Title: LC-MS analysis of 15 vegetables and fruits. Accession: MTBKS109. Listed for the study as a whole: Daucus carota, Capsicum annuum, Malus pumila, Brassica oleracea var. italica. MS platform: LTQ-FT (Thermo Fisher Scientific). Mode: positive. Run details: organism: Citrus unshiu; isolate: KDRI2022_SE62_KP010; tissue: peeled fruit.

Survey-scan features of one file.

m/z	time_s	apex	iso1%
587.223	2344	2.6e5	-
225.076	2344	2.6e5	11
617.306	2349	1.4e6	36
387.201	2352	1.2e6	22
404.227	2352	2.7e5	-
432.259	2352	2.0e5	-
773.396	2352	1.8e5	-
225.148	2352	1.5e5	-
451.123	2356	2.1e5	23
547.239	2356	1.8e5	30
330.238	2356	1.2e5	-
757.218	2364	2.5e6	37
611.199	2364	6.9e5	31
790.276	2364	1.7e5	43
773.251	2368	1.2e5	-
785.213	2373	1.8e5	41
418.134	2373	1.8e5	22
401.107	2376	9.0e5	20
627.192	2379	1.2e6	31
644.218	2379	2.5e5	34
231.113	2379	2.1e5	16
631.213	2379	1.9e5	24
319.081	2379	1.4e5	10
829.238	2397	4.6e5	40
846.265	2397	4.4e5	38
521.129	2397	4.3e5	26
667.186	2397	3.3e5	36
683.181	2397	1.8e5	34
279.170	2397	1.2e5	-
500.169	2401	2.4e6	26
719.302	2401	1.1e5	49
422.202	2410	2.3e5	-
374.228	2416	1.3e5	-
756.289	2425	1.2e5	-
507.222	2428	2.5e5	30
490.221	2428	1.8e5	23
489.213	2428	1.5e5	-
389.217	2432	2.5e5	21
767.203	2432	2.4e5	37
316.223	2447	1.5e5	-
942.354	2452	1.1e6	50
741.222	2457	5.6e6	38
595.166	2457	4.8e5	28
443.148	2457	1.9e5	-
559.229	2461	1.3e6	31
771.233	2465	3.1e6	37
625.176	2465	2.0e5	33
815.224	2465	1.9e5	33
529.218	2465	1.5e5	-
279.170	2470	2.7e5	17
387.201	2473	3.0e5	22
859.249	2476	6.6e5	41
876.278	2476	2.4e5	38
697.197	2476	1.5e5	35
917.292	2483	9.0e5	45
611.196	2483	1.5e5	32
609.181	2483	1.4e5	33
573.244	2486	7.5e5	34
934.318	2486	2.8e5	42
755.239	2486	2.7e5	40
773.240	2486	2.1e5	-
625.177	2486	1.4e5	-
344.254	2486	1.2e5	-
721.318	2486	1.2e5	-
362.196	2489	1.8e5	25
760.282	2489	1.6e5	43
469.134	2499	1.5e5	-
597.181	2503	3.9e6	30
579.170	2503	4.7e5	30
741.223	2503	4.2e5	35
758.250	2503	1.6e5	37
265.143	2507	2.7e5	18
473.201	2514	3.2e5	25
490.228	2514	3.2e5	24
344.254	2514	1.8e5	17
611.160	2518	1.5e6	29
542.253	2518	2.2e5	-
599.196	2528	9.1e5	33
318.181	2541	1.3e5	-
611.160	2548	7.2e6	32
443.191	2548	2.0e5	-
595.166	2548	1.4e5	24
415.232	2561	8.9e5	25
385.185	2569	8.1e5	20
471.201	2569	3.7e5	26
830.344	2569	3.4e5	42
503.213	2575	1.9e5	20
800.332	2577	2.2e5	44
520.239	2577	1.2e5	25
473.201	2585	3.1e6	26
490.228	2585	5.2e5	-
945.395	2585	2.2e5	51
518.259	2585	1.4e5	27
495.183	2585	1.3e5	19
511.157	2585	1.2e5	28
659.270	2602	3.2e5	34
677.281	2602	2.5e5	42
686.301	2602	1.9e5	-
387.201	2602	1.3e5	-
491.227	2607	1.1e6	30
